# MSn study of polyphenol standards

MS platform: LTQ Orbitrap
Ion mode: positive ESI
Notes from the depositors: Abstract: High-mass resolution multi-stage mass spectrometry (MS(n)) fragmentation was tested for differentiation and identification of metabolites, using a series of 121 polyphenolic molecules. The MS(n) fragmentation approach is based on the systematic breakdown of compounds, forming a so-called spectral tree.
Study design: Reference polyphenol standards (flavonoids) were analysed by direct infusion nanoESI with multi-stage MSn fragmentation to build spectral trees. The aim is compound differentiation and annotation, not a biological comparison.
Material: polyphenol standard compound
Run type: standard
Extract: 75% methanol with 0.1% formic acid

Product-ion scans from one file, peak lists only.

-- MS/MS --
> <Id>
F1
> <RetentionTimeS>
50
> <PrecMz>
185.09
152.0605 (3)
153.0685 (18)
155.0841 (5)
157.0998 (8)
165.0683 (4)
167.0840 (24)
170.0710 (100)

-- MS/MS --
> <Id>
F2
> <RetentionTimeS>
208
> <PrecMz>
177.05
121.0635 (16)
133.0635 (19)
149.0583 (100)

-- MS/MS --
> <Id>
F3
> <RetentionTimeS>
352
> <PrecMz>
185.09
129.0685 (2)
152.0606 (3)
153.0685 (18)
155.0840 (5)
157.0998 (8)
165.0686 (3)
167.0840 (25)
170.0711 (100)

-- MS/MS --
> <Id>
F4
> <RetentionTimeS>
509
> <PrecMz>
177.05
121.0635 (16)
133.0635 (20)
149.0583 (100)

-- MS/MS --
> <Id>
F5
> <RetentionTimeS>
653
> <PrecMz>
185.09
152.0603 (2)
153.0685 (17)
155.0840 (5)
157.0996 (8)
165.0685 (4)
166.0763 (2)
167.0840 (26)
170.0711 (100)

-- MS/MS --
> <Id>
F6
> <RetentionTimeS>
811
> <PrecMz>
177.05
121.0636 (16)
133.0635 (19)
149.0583 (100)
